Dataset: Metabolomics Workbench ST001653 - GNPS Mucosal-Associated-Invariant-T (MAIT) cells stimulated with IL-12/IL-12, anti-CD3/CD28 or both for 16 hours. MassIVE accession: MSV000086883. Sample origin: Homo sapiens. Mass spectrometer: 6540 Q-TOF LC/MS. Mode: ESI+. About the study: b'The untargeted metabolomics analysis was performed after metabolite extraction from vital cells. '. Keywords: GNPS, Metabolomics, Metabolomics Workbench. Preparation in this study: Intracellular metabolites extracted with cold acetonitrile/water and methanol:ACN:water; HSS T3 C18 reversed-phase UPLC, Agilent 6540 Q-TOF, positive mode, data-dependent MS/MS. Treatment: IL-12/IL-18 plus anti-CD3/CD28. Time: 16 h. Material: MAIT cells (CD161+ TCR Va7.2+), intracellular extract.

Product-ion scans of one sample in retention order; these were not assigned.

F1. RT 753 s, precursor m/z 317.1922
317.1913 / 999
231.8441 / 152
262.1140 / 135
218.8658 / 85
217.1007 / 65
125.9181 / 37
284.9756 / 37
299.8737 / 36
300.7561 / 15
262.1984 / 7

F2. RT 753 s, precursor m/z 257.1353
257.1361 / 999
129.0088 / 369
111.0439 / 278
84.9593 / 271
90.0622 / 226
98.9759 / 213
181.1228 / 204
155.0669 / 171
107.0831 / 165
198.9312 / 138

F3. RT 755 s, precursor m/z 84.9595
67.0180 / 999

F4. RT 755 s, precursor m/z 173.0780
72.9367 / 999
97.9621 / 882
62.0582 / 849
96.9607 / 799
85.9439 / 773
105.0686 / 760
97.9901 / 671
156.1714 / 477
92.9008 / 435
62.0854 / 89

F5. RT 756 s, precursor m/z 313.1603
237.0854 / 999
313.1630 / 886
267.1031 / 842
151.1107 / 812
124.1226 / 749
107.0583 / 600
172.9360 / 530
156.8886 / 528
82.9406 / 462
221.1113 / 396

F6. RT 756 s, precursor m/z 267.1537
267.1554 / 999
169.0462 / 547
156.8877 / 220
139.0345 / 211
193.1185 / 208
207.0958 / 200
156.8661 / 163
112.9659 / 153
221.1112 / 146
209.0451 / 129

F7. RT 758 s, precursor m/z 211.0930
84.9595 / 999
118.9216 / 914
69.0348 / 781
71.0464 / 746
136.9296 / 676
68.9423 / 657
136.0597 / 648
152.9767 / 436
109.0981 / 302
101.0259 / 250

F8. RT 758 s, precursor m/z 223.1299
123.1176 / 999
137.9651 / 651
114.9464 / 285
155.1036 / 266
113.9408 / 241
196.1026 / 227
124.9531 / 225
93.0659 / 177
149.0241 / 153
207.0989 / 145

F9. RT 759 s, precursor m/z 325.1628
307.1495 / 999
123.1185 / 768
242.0841 / 592
210.1231 / 553
245.9146 / 528
123.0426 / 414
189.1115 / 291
267.8825 / 268
224.0072 / 190
129.9871 / 153

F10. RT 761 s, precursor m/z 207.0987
127.1217 / 999
84.9608 / 645
123.0449 / 545
80.9440 / 359
161.0560 / 333
73.0470 / 157
108.9951 / 128
80.9614 / 77
127.1702 / 70
148.0732 / 64

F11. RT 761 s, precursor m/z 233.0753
101.0592 / 999
117.0710 / 530
159.0386 / 529
153.0469 / 466
84.9575 / 402
157.8932 / 300
118.0830 / 298
128.9418 / 96
179.0404 / 92
159.0696 / 65

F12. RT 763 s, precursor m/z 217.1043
177.0640 / 999
172.1104 / 908
100.1099 / 752
155.0670 / 711
177.0874 / 662
111.0446 / 644
146.0686 / 563
147.0809 / 515
197.8668 / 510
62.9799 / 497

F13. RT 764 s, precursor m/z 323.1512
264.8847 / 999
292.0453 / 747
136.0587 / 616
267.1143 / 583
80.0222 / 392
98.9742 / 342
235.0133 / 331
204.9075 / 313
203.1095 / 301
123.0814 / 296

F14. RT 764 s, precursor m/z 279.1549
100.9907 / 999
223.1154 / 945
183.0017 / 859
90.9750 / 785
158.8991 / 668
179.1039 / 665
136.0597 / 634
129.0524 / 621
188.0779 / 477
145.0156 / 430

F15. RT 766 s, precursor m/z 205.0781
187.8572 / 999
97.1004 / 972
80.9466 / 962
120.9523 / 889
84.9591 / 754
125.0305 / 340
138.9604 / 129
149.0926 / 106
97.1266 / 76
187.9177 / 72

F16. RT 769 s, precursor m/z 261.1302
261.1312 / 999
70.0652 / 186
200.2011 / 177
84.9590 / 153
148.0563 / 150
129.9021 / 125
134.0581 / 120
64.9757 / 119
156.8915 / 107
95.0473 / 97

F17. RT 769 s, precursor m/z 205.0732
84.9524 / 999
165.1115 / 497
73.9098 / 68
202.9505 / 66
84.9924 / 34

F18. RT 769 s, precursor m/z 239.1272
150.0107 / 999
107.0710 / 614
119.0843 / 338
99.0471 / 333
129.0535 / 295
165.0872 / 281
182.0771 / 200
239.1252 / 142
150.0479 / 111
225.1631 / 91

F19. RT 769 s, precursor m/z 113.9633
72.9357 / 999
69.0317 / 232
86.0154 / 204
72.9680 / 118
86.0580 / 95
75.0025 / 59
69.0488 / 56
86.0676 / 43
75.0929 / 43
72.9795 / 31

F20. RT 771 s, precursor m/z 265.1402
265.1385 / 999
85.9963 / 407
85.0637 / 300
249.1435 / 225
191.0654 / 215
166.9792 / 190
207.8771 / 144
248.1969 / 126
227.0566 / 125
123.0762 / 93

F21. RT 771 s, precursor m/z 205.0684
84.9587 / 999
145.8913 / 439
191.9987 / 176
178.9892 / 98
85.0598 / 91
84.9920 / 75
153.0798 / 38

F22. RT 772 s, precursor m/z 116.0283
70.0650 / 999
72.9863 / 259
73.0540 / 159
111.8616 / 140
85.0416 / 82

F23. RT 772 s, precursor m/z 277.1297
81.0657 / 999
84.9592 / 934
101.0585 / 842
90.9736 / 473
230.8664 / 422
121.0260 / 409
232.8983 / 333
166.0070 / 316
84.9891 / 111
205.2301 / 103

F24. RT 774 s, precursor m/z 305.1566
305.1540 / 999
289.1375 / 171
107.9653 / 129
228.9954 / 114
90.9773 / 109
153.0502 / 107
232.9129 / 102
195.8845 / 57
121.0472 / 55
209.0764 / 50

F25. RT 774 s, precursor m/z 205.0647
84.9593 / 999
148.0829 / 879
117.0363 / 417
149.0909 / 196
148.1143 / 104
148.1359 / 28
155.1573 / 27

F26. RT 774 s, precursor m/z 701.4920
701.4901 / 999
129.9860 / 43
90.9767 / 34
477.7247 / 32
640.1700 / 28
641.7560 / 22
639.7383 / 22
346.9034 / 21
432.8297 / 19
292.8944 / 18

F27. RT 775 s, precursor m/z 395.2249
89.0595 / 999
328.8288 / 810
114.0895 / 690
307.2283 / 658
249.1161 / 645
319.1526 / 571
215.0511 / 530
378.1476 / 509
208.0167 / 464
239.0677 / 463

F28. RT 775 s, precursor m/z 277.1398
121.0260 / 999
84.9584 / 640
135.0025 / 503
222.1477 / 430
170.8685 / 400
135.0405 / 384
246.8943 / 345
277.1382 / 292
216.1220 / 266
80.9480 / 193

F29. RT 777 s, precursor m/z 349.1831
349.1819 / 999
205.0828 / 293
288.8570 / 242
80.9465 / 213
221.0720 / 180
151.0307 / 178
224.9074 / 174
210.1450 / 150
253.0969 / 144
333.2140 / 126

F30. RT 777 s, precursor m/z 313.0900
155.0320 / 999
181.0449 / 554
297.0308 / 542
99.0438 / 501
187.0565 / 494
124.0611 / 425
164.8702 / 423
69.0319 / 341
216.8237 / 283
239.1212 / 260

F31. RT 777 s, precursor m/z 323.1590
233.0650 / 999
107.9647 / 953
249.1086 / 932
81.0305 / 930
137.0554 / 890
145.0165 / 812
168.0715 / 748
80.0228 / 742
189.0397 / 679
166.8965 / 671

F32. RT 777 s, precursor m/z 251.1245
210.9023 / 999
195.0997 / 684
178.8938 / 434
91.0529 / 360
204.9828 / 294
139.8497 / 255
251.1247 / 247
117.9228 / 140
149.0582 / 104
186.1245 / 65

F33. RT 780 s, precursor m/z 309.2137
251.2090 / 999
126.0528 / 749
279.1530 / 629
184.1671 / 501
81.0295 / 390
191.0132 / 345
189.1244 / 253
233.1070 / 238
309.2110 / 220
182.0893 / 205

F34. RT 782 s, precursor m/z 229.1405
145.1006 / 999
156.9544 / 899
229.1391 / 684
182.9343 / 678
213.9496 / 457
149.0257 / 355
88.0208 / 321
84.9580 / 273
83.0068 / 250
198.1485 / 225

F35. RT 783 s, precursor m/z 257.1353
200.9250 / 999
204.9024 / 895
81.0700 / 665
172.1059 / 518
257.1366 / 434
84.9583 / 380
155.0769 / 194
204.9412 / 135
81.0962 / 103
226.9592 / 48

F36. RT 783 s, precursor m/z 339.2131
339.2121 / 999
268.1534 / 199
80.9490 / 185
241.1003 / 184
225.1035 / 178
321.1654 / 174
281.1730 / 173
321.1984 / 167
84.0793 / 162
322.1741 / 162

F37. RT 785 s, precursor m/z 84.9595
84.9583 / 999
83.9019 / 341

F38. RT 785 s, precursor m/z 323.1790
306.1760 / 999
70.0637 / 817
232.8061 / 813
182.0808 / 646
135.9195 / 613
217.1035 / 550
222.8916 / 544
240.8270 / 363
245.8597 / 361
323.1799 / 350

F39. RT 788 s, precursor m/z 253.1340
89.0594 / 999
111.0418 / 742
180.1021 / 539
84.9587 / 520
204.9033 / 310
207.0656 / 224
207.9858 / 198
172.8584 / 188
147.0074 / 178
129.0104 / 177

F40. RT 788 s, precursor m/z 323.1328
193.0813 / 999
251.1272 / 931
306.1723 / 746
181.0444 / 731
76.0376 / 607
266.8798 / 462
221.1140 / 449
212.8403 / 428
208.9313 / 418
249.1439 / 395

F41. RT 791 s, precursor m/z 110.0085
66.0332 / 999
68.9802 / 727
81.9348 / 662
72.9369 / 381
77.0369 / 359
72.0581 / 164
66.0802 / 76
81.9664 / 66
66.0688 / 63
69.0166 / 51

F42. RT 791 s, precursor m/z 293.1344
277.1389 / 999
181.0829 / 790
248.8813 / 697
235.1294 / 625
84.0784 / 583
90.9769 / 508
123.0396 / 479
137.0591 / 464
235.0917 / 422
114.0249 / 414

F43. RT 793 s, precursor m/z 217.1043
155.0686 / 999
102.0899 / 909
156.0722 / 779
82.9441 / 592
113.8689 / 393
190.0096 / 326
69.0315 / 320
206.9737 / 261
140.0103 / 214
152.9415 / 209

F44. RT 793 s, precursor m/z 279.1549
165.0886 / 999
80.9471 / 941
261.1416 / 923
235.0949 / 905
111.0400 / 559
247.1389 / 519
85.0659 / 497
149.0675 / 451
84.9590 / 443
176.0788 / 288

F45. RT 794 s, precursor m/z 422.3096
422.3109 / 999
224.1302 / 340
179.0743 / 327
87.0426 / 278
376.3047 / 239
383.0463 / 212
140.9569 / 193
326.8406 / 180
373.2024 / 174
266.0649 / 156

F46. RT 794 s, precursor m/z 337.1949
337.1973 / 999
176.0570 / 599
62.9814 / 539
94.0387 / 537
95.0853 / 459
145.0472 / 447
103.0730 / 445
137.0538 / 369
233.1134 / 346
90.9776 / 337

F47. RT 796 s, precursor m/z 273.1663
273.1641 / 999
208.9906 / 507
225.0465 / 367
167.9947 / 364
229.0921 / 161
173.0798 / 145
243.0239 / 121
165.0610 / 97
147.9919 / 92
230.7484 / 85

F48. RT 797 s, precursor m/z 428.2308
428.2275 / 999
257.9650 / 936
101.0609 / 799
95.0844 / 661
345.7929 / 612
226.9469 / 581
80.9471 / 453
89.0586 / 419
139.0066 / 416
272.0249 / 415

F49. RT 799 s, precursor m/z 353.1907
123.0402 / 999
353.1914 / 783
238.1366 / 703
220.1376 / 699
147.0787 / 676
116.0670 / 485
202.0434 / 451
141.0885 / 406
321.1575 / 402
284.0970 / 374

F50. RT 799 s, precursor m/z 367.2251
176.1393 / 999
236.1322 / 839
163.0719 / 673
190.0839 / 560
294.1810 / 538
323.1783 / 467
352.1851 / 452
330.9032 / 430
322.8340 / 420
109.0998 / 397

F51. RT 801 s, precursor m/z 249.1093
69.0351 / 999
164.9068 / 708
93.0677 / 630
75.0430 / 575
249.1112 / 546
212.9429 / 461
109.0632 / 313
118.9186 / 313
95.0465 / 296
200.9473 / 235

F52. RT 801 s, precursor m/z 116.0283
86.2123 / 999
60.9858 / 888
86.5621 / 257
61.0917 / 227

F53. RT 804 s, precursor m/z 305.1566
305.1560 / 999
126.0499 / 101
155.0914 / 80
86.0621 / 78
84.9585 / 68
290.1389 / 60
275.1225 / 44
147.1049 / 24
224.8596 / 21
275.1887 / 21

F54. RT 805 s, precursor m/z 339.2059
123.0405 / 999
64.9752 / 874
181.9087 / 478
278.1849 / 420
112.0462 / 320
194.0872 / 303
165.0515 / 248
322.2461 / 148
90.9745 / 136
70.0649 / 118

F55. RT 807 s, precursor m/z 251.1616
251.1595 / 999
111.0800 / 620
189.0568 / 256
170.0466 / 177
193.0853 / 173
192.0811 / 170
111.1236 / 34
84.9764 / 31
192.1313 / 9

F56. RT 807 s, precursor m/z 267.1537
84.9588 / 999
267.1556 / 651
232.9015 / 607
145.0995 / 426
85.0496 / 255
113.9378 / 250
207.0984 / 215
250.9076 / 202
211.0884 / 183
186.8237 / 177

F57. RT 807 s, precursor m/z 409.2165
409.2202 / 999
137.0565 / 426
272.9035 / 275
265.8060 / 232
107.0843 / 206
363.1731 / 186
224.0555 / 166
290.9461 / 108
220.9154 / 107
377.2276 / 105

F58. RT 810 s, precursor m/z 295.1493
123.0407 / 999
90.9764 / 816
121.0975 / 571
198.0115 / 489
80.9937 / 334
172.8593 / 304
231.1365 / 302
237.1609 / 256
99.0459 / 235
221.1133 / 210

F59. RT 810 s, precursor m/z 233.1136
84.9599 / 999
60.9562 / 438
160.1313 / 326
139.9744 / 316
113.9033 / 258
188.8988 / 247
159.9198 / 235
219.0860 / 213
148.9062 / 182
187.0239 / 75

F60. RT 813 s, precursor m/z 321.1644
321.1683 / 999
107.0072 / 722
136.0622 / 683
100.9895 / 640
84.0781 / 636
290.1424 / 568
250.1489 / 381
305.1332 / 373
93.0567 / 362
93.0675 / 287

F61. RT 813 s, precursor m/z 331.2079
331.2079 / 999
229.8787 / 277
314.1693 / 132
225.8167 / 119
128.0718 / 93
275.1325 / 56
316.1121 / 45
218.1190 / 28
196.9730 / 27
314.8567 / 23

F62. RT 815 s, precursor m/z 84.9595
70.9420 / 999
80.1980 / 178
70.9853 / 47
61.9280 / 32
83.2343 / 26

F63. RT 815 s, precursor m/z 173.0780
101.9396 / 999
73.9446 / 428
90.9743 / 391
121.0634 / 213
90.9002 / 159
65.9642 / 85
121.0830 / 80
131.9664 / 25

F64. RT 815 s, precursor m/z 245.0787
70.9814 / 999
133.0005 / 650
194.9697 / 566
170.0647 / 522
106.0848 / 502
228.2303 / 347
133.0187 / 201
71.0048 / 107
228.7963 / 101
71.0311 / 38

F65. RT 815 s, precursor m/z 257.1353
257.1338 / 999
82.0723 / 694
171.1360 / 644
137.0594 / 412
71.0872 / 314
241.1329 / 292
67.0520 / 280
180.9302 / 249
80.9470 / 162
145.0351 / 146

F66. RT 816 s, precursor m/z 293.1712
90.9740 / 999
123.0417 / 882
277.1432 / 641
223.1426 / 316
239.1214 / 304
293.1739 / 201
214.0705 / 192
227.8446 / 117
91.0363 / 115
161.1908 / 87

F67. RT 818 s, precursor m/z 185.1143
84.9599 / 999
98.9611 / 663
130.1576 / 661
101.9636 / 634
97.9915 / 517
93.0669 / 399
106.0336 / 188
125.0964 / 170
86.9733 / 118
72.9359 / 113

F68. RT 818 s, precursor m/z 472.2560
472.2549 / 999
70.0631 / 164
437.0808 / 90
338.0495 / 90
124.0781 / 89
215.0914 / 82
200.9497 / 67
255.1731 / 67
433.0930 / 66
371.2990 / 62

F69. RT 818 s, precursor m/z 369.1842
77.0372 / 999
84.0817 / 836
80.9445 / 774
339.2141 / 745
235.8741 / 709
310.8730 / 665
255.0801 / 643
267.1288 / 523
161.1317 / 431
174.0945 / 420

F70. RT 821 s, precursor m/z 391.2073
391.2065 / 999
70.0645 / 685
232.0882 / 484
350.1540 / 475
375.1751 / 446
289.1334 / 443
346.1626 / 385
293.1332 / 370
254.1267 / 335
347.1693 / 318

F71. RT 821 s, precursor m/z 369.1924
225.1079 / 999
89.0587 / 936
253.0794 / 686
165.0511 / 603
201.0675 / 573
283.1424 / 567
197.8884 / 395
145.0190 / 394
218.8194 / 339
235.8828 / 332

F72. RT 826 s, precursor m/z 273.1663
273.1668 / 999
60.0436 / 531
90.9747 / 291
88.0730 / 286
123.1148 / 258
235.0784 / 233
113.9063 / 212
160.0348 / 207
233.1122 / 140
184.8883 / 86

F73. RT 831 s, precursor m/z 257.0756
141.0436 / 999
104.1067 / 955
99.1059 / 908
230.0818 / 517
235.1362 / 272
129.0497 / 91
93.0019 / 67
214.0915 / 60
147.9453 / 53
235.1662 / 47

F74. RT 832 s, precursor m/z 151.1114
68.9824 / 999
77.0375 / 947
105.9507 / 712
104.9580 / 678
83.9421 / 644
108.0791 / 477
137.1119 / 394
95.0850 / 364
83.0834 / 333
67.9449 / 245

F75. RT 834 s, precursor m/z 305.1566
305.1570 / 999
290.1369 / 183
90.9748 / 164
235.0797 / 142
84.9595 / 137
196.8859 / 126
267.0312 / 103
123.0426 / 91
241.7930 / 90
175.0191 / 72

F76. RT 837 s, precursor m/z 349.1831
349.1841 / 999
183.0112 / 293
189.0909 / 260
112.8919 / 228
208.1324 / 173
152.0419 / 170
164.0723 / 149
80.9462 / 136
133.0331 / 133
258.8748 / 127

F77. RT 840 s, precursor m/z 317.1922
317.1924 / 999
166.0891 / 178
60.0794 / 110
238.8848 / 85
276.0549 / 82
153.1241 / 63
130.0478 / 62
213.0966 / 60
214.8274 / 47
245.2547 / 43

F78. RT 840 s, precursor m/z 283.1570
111.0783 / 999
155.9845 / 810
89.0586 / 783
224.9143 / 689
183.0500 / 440
251.1561 / 295
185.1300 / 279
210.9188 / 270
165.0481 / 197
227.0795 / 167

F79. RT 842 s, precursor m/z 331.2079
331.2060 / 999
171.1382 / 259
168.0000 / 240
186.8580 / 223
206.0078 / 205
242.8972 / 191
140.9623 / 128
105.0664 / 121
220.1029 / 113
111.0784 / 103

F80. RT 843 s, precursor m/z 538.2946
538.2950 / 999
362.7455 / 88
459.1706 / 60
97.0275 / 46
167.0882 / 46
467.0854 / 45
82.9439 / 44
90.9737 / 41
480.6804 / 41
494.0179 / 39

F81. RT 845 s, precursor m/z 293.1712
293.1683 / 999
72.0429 / 674
101.0949 / 634
70.0652 / 558
277.1417 / 521
123.0424 / 331
220.8615 / 307
208.1273 / 264
170.0237 / 243
183.0114 / 237

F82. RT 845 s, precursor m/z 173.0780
113.9644 / 999
73.9427 / 721
84.9584 / 643
96.9608 / 533
86.9515 / 449
129.8377 / 96
96.9817 / 96
86.9991 / 32

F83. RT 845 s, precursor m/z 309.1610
309.1656 / 999
279.1529 / 484
111.9586 / 326
123.0433 / 324
155.0656 / 314
84.9593 / 298
121.0596 / 247
81.0700 / 234
86.0940 / 226
114.0530 / 218

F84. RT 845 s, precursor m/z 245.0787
81.0686 / 999
195.9000 / 858
172.9321 / 785
118.0584 / 698
129.9079 / 675
84.9595 / 579
230.1897 / 533
145.0991 / 332
131.1405 / 309
81.0953 / 96

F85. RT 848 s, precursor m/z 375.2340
375.2359 / 999
260.1285 / 152
276.8832 / 123
311.1394 / 77
235.0609 / 67
310.8488 / 49
103.1204 / 41
230.8909 / 39
288.0915 / 36
222.8424 / 35

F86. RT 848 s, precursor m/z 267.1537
72.0769 / 999
85.0978 / 469
138.0578 / 392
80.9461 / 380
93.9753 / 308
226.1541 / 266
191.8573 / 229
170.0994 / 174
130.9964 / 104
156.1078 / 96

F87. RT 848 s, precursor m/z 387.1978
387.1938 / 999
89.0585 / 864
229.8481 / 449
188.9141 / 365
69.0672 / 336
342.2229 / 310
113.0333 / 264
310.8763 / 200
371.1264 / 193
176.8826 / 186

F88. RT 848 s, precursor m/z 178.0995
78.9845 / 999
123.0813 / 851
96.9594 / 845
138.9591 / 769
83.0826 / 721
120.9485 / 669
91.0537 / 553
129.0669 / 426
174.2178 / 97
83.1106 / 72

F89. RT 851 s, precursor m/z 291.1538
134.0951 / 999
291.1548 / 857
123.0402 / 497
250.9225 / 490
264.0539 / 345
275.1574 / 344
179.0591 / 252
123.1148 / 231
118.1405 / 109
74.0000 / 94

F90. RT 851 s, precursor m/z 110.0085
68.0149 / 999
68.9513 / 937
69.9823 / 506
77.0370 / 320
68.9804 / 202
81.9349 / 143
70.9786 / 143
70.0319 / 101
77.0534 / 87
108.0949 / 81

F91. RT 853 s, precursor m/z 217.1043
95.9921 / 999
181.0100 / 552
134.8872 / 528
96.9960 / 515
201.0750 / 508
80.9473 / 470
198.9254 / 455
217.1044 / 286
98.0593 / 262
71.0836 / 174

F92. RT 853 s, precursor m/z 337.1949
337.1974 / 999
99.0783 / 282
249.1405 / 263
122.0697 / 231
207.0636 / 224
189.1274 / 220
321.2043 / 220
149.0607 / 180
265.0043 / 158
138.9230 / 143

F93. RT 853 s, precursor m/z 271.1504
271.1466 / 999
256.0998 / 934
88.0742 / 761
149.0267 / 519
136.9288 / 386
84.9578 / 270
202.8515 / 207
145.0488 / 201
196.9083 / 195
186.8987 / 177

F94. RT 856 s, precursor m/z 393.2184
139.0365 / 999
231.0565 / 834
84.0788 / 766
135.0003 / 697
295.0788 / 568
235.0236 / 531
281.0079 / 450
292.8835 / 335
82.8970 / 313
349.1971 / 289

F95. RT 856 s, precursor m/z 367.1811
153.0857 / 999
93.0315 / 899
96.9213 / 532
237.1091 / 520
293.1702 / 485
267.8786 / 466
101.0583 / 439
116.0685 / 426
335.1803 / 425
123.0409 / 400

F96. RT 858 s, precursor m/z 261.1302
261.1275 / 999
124.1077 / 168
222.1078 / 150
212.9429 / 67
213.9491 / 59
85.0694 / 57
180.0538 / 53
131.0249 / 47
194.9872 / 46
74.8987 / 40

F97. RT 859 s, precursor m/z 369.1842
235.1288 / 999
91.0522 / 966
337.1935 / 941
237.0646 / 925
237.1101 / 876
246.9427 / 828
103.0738 / 754
204.0561 / 619
238.1094 / 599
300.8914 / 598

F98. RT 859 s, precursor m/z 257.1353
216.0394 / 999
180.1085 / 998
257.1319 / 747
208.9417 / 481
67.0534 / 465
239.9538 / 462
241.2290 / 415
159.1639 / 84
180.1547 / 79
216.0910 / 65

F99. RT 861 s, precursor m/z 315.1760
315.1765 / 999
106.0853 / 154
183.9608 / 106
252.1371 / 93
279.1112 / 73
270.1451 / 73
297.1127 / 59
244.8244 / 50
209.8312 / 42
155.0672 / 36

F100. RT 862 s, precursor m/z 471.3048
471.3027 / 999
236.1337 / 499
203.1119 / 451
371.2205 / 393
349.1600 / 375
251.0873 / 348
372.2224 / 327
268.9891 / 320
198.9552 / 305
80.9478 / 282

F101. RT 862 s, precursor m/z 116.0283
60.9870 / 999
86.0198 / 340
86.9832 / 333
89.9613 / 72
111.0649 / 63
86.0606 / 44

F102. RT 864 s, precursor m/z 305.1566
305.1580 / 999
201.8578 / 194
109.0635 / 181
91.0109 / 176
188.0660 / 174
275.1380 / 137
202.1054 / 111
275.1563 / 106
177.0502 / 104
205.0820 / 86

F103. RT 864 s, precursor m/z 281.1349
225.1455 / 999
225.0142 / 541
149.0572 / 531
206.8987 / 523
213.1664 / 473
151.0572 / 382
264.8615 / 215
224.9116 / 72
248.8250 / 51

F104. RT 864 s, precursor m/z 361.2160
361.2179 / 999
90.9752 / 297
200.0580 / 188
217.1155 / 171
297.3589 / 153
259.7383 / 148
227.9470 / 129
319.3812 / 126
289.1348 / 125
327.7921 / 117

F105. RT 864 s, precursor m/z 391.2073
391.2094 / 999
80.0526 / 536
375.2118 / 509
208.9296 / 402
182.1039 / 374
329.1684 / 366
361.1490 / 220
321.0991 / 201
199.0910 / 199
347.9330 / 191

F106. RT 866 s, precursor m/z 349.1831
349.1807 / 999
248.9479 / 305
129.9874 / 133
83.0474 / 110
293.1344 / 105
82.9435 / 95
236.8846 / 89
319.1830 / 62
291.7994 / 60
90.9758 / 57

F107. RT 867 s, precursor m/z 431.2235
431.2245 / 999
90.9758 / 345
214.9176 / 230
96.9210 / 181
304.2221 / 170
328.7948 / 165
173.0783 / 153
281.7967 / 128
177.0622 / 118
376.4652 / 102

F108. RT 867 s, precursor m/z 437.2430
419.2749 / 999
181.0817 / 619
224.0918 / 556
301.9915 / 523
207.0924 / 504
263.0580 / 488
266.1360 / 487
407.2365 / 450
266.9520 / 444
321.1018 / 381

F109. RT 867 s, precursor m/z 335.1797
335.1783 / 999
173.9986 / 928
295.0808 / 789
297.0423 / 630
209.1472 / 616
138.0877 / 526
117.0706 / 496
146.9743 / 475
114.0360 / 420
123.0398 / 339

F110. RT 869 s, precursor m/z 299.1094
299.1075 / 999
191.1047 / 321
235.0901 / 307
211.0518 / 271
123.0396 / 242
271.0768 / 239
240.1825 / 220
69.0317 / 203
179.0284 / 196
226.0814 / 175

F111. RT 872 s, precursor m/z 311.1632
98.9744 / 999
245.1172 / 830
84.9094 / 539
106.9476 / 521
143.9066 / 430
280.1608 / 387
256.1327 / 373
209.0417 / 294
279.1525 / 249
242.2072 / 187

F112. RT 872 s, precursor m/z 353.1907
247.8500 / 999
89.0598 / 804
205.0803 / 609
179.1016 / 603
90.9772 / 449
297.8268 / 422
237.1102 / 419
295.2388 / 292
280.0233 / 276
247.8810 / 224

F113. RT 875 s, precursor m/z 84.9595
78.4833 / 999
78.5129 / 101
79.9443 / 70

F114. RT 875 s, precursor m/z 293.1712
293.1725 / 999
90.9755 / 519
235.1298 / 488
101.0567 / 389
204.9016 / 253
203.1000 / 251
177.0875 / 187
280.1784 / 158
209.1122 / 135
123.0403 / 127

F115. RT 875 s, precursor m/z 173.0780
97.9902 / 999
92.9490 / 659
83.9284 / 536
96.9609 / 535
144.1009 / 375
97.9653 / 267
101.9463 / 207
128.8418 / 162
92.9919 / 67
98.0303 / 66

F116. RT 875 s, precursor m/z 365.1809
203.0497 / 999
233.0697 / 971
321.1194 / 921
179.1040 / 823
277.0918 / 818
315.1004 / 800
144.0208 / 714
251.0820 / 704
199.0907 / 629
190.1189 / 527

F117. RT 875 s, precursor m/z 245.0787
70.0632 / 999
165.9761 / 734
172.9312 / 207
176.9392 / 183
70.0989 / 60
166.0440 / 30

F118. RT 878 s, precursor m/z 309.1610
309.1651 / 999
204.9046 / 532
269.1223 / 342
81.0678 / 330
81.0322 / 257
227.1063 / 244
207.0934 / 154
180.1130 / 149
254.8873 / 114
124.1098 / 111
